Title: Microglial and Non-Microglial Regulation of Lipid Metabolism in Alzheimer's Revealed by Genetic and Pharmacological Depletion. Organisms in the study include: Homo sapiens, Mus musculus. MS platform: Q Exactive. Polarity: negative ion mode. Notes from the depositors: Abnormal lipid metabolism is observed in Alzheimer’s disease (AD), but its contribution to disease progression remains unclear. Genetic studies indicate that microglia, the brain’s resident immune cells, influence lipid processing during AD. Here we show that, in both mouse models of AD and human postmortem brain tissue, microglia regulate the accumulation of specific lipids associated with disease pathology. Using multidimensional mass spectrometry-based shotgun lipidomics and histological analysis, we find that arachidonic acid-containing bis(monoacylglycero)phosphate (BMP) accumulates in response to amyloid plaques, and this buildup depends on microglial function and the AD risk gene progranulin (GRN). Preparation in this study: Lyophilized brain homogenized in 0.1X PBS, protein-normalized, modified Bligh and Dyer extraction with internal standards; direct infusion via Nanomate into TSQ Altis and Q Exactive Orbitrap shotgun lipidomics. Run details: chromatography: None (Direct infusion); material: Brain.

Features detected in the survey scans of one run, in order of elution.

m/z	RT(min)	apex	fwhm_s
806.587	2.90	1.3e5	6
821.562	2.90	1.3e5	12
920.922	2.90	1.1e5	5
824.494	2.90	1.1e5	12
681.471	2.90	1.0e5	6
904.614	2.90	1.0e5	7
986.912	2.90	1.0e5	5
736.502	2.90	9.7e4	6
954.923	2.90	9.6e4	7
832.604	2.90	9.5e4	7
738.504	2.90	9.5e4	7
886.840	2.90	9.4e4	7
578.442	2.90	9.0e4	7
589.494	2.90	8.8e4	12
764.533	2.90	8.5e4	6
657.520	2.90	8.5e4	7
524.275	2.90	8.5e4	6
854.930	2.90	8.2e4	5
787.527	2.90	8.2e4	5
808.500	2.90	7.7e4	12
780.527	2.90	7.5e4	7
842.524	2.90	7.4e4	6
830.519	2.90	6.8e4	6
816.572	2.90	6.6e4	6
884.533	2.90	6.5e4	6
544.314	2.90	5.8e4	7
745.554	2.90	5.7e4	6
821.542	2.90	5.6e4	7
763.549	2.90	5.6e4	6
654.944	2.90	5.5e4	5
814.549	2.90	5.3e4	6
530.299	2.90	5.3e4	6
812.534	2.90	5.0e4	6
776.546	2.90	4.9e4	5
934.938	2.90	4.6e4	5
554.951	2.90	4.5e4	4
509.373	2.90	4.5e4	6
785.504	2.90	4.2e4	9
500.960	2.90	4.1e4	4
886.919	2.90	4.1e4	10
812.513	2.90	3.8e4	9
832.499	2.90	3.7e4	3
926.929	2.90	3.5e4	5
918.592	2.90	3.5e4	6
894.573	2.90	3.5e4	7
709.454	2.90	3.4e4	7
943.504	2.90	3.4e4	15
881.536	2.90	3.3e4	13
870.925	2.90	3.2e4	4
632.508	2.90	3.0e4	13
759.489	2.90	2.9e4	6
892.926	2.90	2.9e4	8
633.501	2.90	2.8e4	6
757.590	2.90	2.6e4	4
790.416	2.90	2.6e4	7
631.485	2.90	2.5e4	5
709.940	2.90	2.4e4	6
581.291	2.90	2.2e4	7
809.588	2.90	2.2e4	13
917.510	2.90	1.9e4	7
850.567	2.90	1.9e4	7
770.932	2.90	1.9e4	7
604.948	2.90	1.8e4	6
898.505	2.90	1.7e4	7
890.681	2.90	1.7e4	4
626.525	2.90	1.7e4	4
532.296	2.90	1.5e4	6
619.285	2.90	1.5e4	8
538.268	2.90	1.5e4	5
758.566	2.90	1.4e4	8
762.562	2.90	1.3e5	7
742.535	2.90	1.1e5	7
682.587	2.90	1.1e5	6
779.559	2.90	9.2e4	12
760.510	2.90	8.4e4	7
777.561	2.90	8.2e4	9
866.542	2.90	8.2e4	7
882.527	2.90	7.4e4	6
793.595	2.90	7.3e4	7
819.627	2.90	7.2e4	7
870.554	2.90	7.1e4	5
805.511	2.90	6.9e4	7
830.543	2.90	6.5e4	7
892.577	2.90	6.4e4	10
774.481	2.90	6.1e4	7
789.522	2.90	6.0e4	7
837.637	2.90	5.7e4	7
767.516	2.90	5.7e4	7
876.525	2.90	5.4e4	7
832.640	2.90	5.2e4	9
842.623	2.90	5.2e4	7
823.523	2.90	5.0e4	7
752.548	2.90	4.9e4	3
970.916	2.90	4.8e4	5
679.503	2.90	4.6e4	7
533.234	2.90	4.6e4	12
627.376	2.90	4.5e4	16
823.560	2.90	4.4e4	5
846.498	2.90	4.2e4	7
806.566	2.90	4.1e4	3
786.847	2.90	4.1e4	6
902.598	2.90	4.1e4	9
825.520	2.90	3.8e4	9
738.386	2.90	3.7e4	7
820.482	2.90	3.7e4	7
876.665	2.90	3.6e4	9
872.590	2.90	3.6e4	9
874.485	2.90	3.3e4	7
692.939	2.90	3.3e4	6
781.556	2.90	3.2e4	4
740.497	2.90	3.2e4	7
881.514	2.90	3.2e4	16
826.936	2.90	3.2e4	6
842.587	2.90	3.2e4	5
509.953	2.90	3.1e4	4
632.445	2.90	2.9e4	7
781.473	2.90	2.9e4	9
976.925	2.90	2.9e4	18
603.473	2.90	2.8e4	7
817.612	2.90	2.8e4	17
808.559	2.90	2.8e4	17
904.513	2.90	2.8e4	8
858.654	2.90	2.7e4	8
718.531	2.90	2.6e4	4
851.493	2.90	2.5e4	9
805.472	2.90	2.5e4	10
760.413	2.90	2.4e4	10
866.516	2.90	2.4e4	5
946.577	2.90	2.3e4	7
781.514	2.90	2.3e4	5
524.296	2.90	2.2e4	7
872.634	2.90	2.2e4	2
526.954	2.90	2.2e4	4
873.521	2.90	2.2e4	5
876.482	2.90	2.0e4	8
620.942	2.90	1.9e4	3
845.543	2.90	1.6e4	5
625.317	2.94	4.4e3	3
535.265	2.97	2.0e3	7
659.536	2.98	1.3e5	2
744.433	2.98	1.2e5	2
838.556	2.98	1.2e5	2
778.571	2.98	1.1e5	3
906.630	2.98	1.1e5	3
826.488	2.98	1.1e5	2
883.530	2.98	1.1e5	2
847.642	2.98	1.1e5	2
848.495	2.98	1.0e5	2
920.923	2.98	1.0e5	3
857.515	2.98	1.0e5	2
878.599	2.98	1.0e5	3
868.559	2.98	1.0e5	2
738.506	2.98	9.9e4	3
952.833	2.98	9.9e4	2
806.543	2.98	9.6e4	2
886.841	2.98	8.8e4	2
754.573	2.98	8.5e4	2
954.925	2.98	8.2e4	2
986.913	2.98	8.2e4	2
892.484	2.98	7.9e4	2
810.523	2.98	7.8e4	2
904.615	2.98	7.6e4	3
524.276	2.98	7.5e4	3
797.561	2.98	7.2e4	4
682.588	2.98	7.1e4	2
762.563	2.98	7.0e4	2
818.625	2.98	6.9e4	2
806.588	2.98	6.8e4	2
756.589	2.98	6.7e4	2
854.931	2.98	6.6e4	3
681.472	2.98	6.3e4	3
736.392	2.98	6.2e4	2
920.844	2.98	6.2e4	2
820.931	2.98	5.9e4	3
631.505	2.98	5.9e4	2
628.541	2.98	5.7e4	2
629.489	2.98	5.6e4	2
832.605	2.98	5.5e4	2
657.521	2.98	5.3e4	2
597.427	2.98	5.2e4	3
760.511	2.98	5.0e4	3
754.939	2.98	4.9e4	3
968.940	2.98	4.9e4	3
816.572	2.98	4.8e4	3
763.550	2.98	4.7e4	3
818.485	2.98	4.6e4	4
544.315	2.98	4.5e4	3
654.945	2.98	4.5e4	3
799.561	2.98	4.2e4	3
934.939	2.98	4.0e4	3
509.374	2.98	3.9e4	2
527.444	2.98	3.8e4	2
554.952	2.98	3.7e4	4
866.544	2.98	3.6e4	3
880.534	2.98	3.5e4	2
720.937	2.98	3.4e4	3
793.596	2.98	3.3e4	3
886.603	2.98	3.2e4	3
679.504	2.98	3.1e4	3
627.377	2.98	3.1e4	3
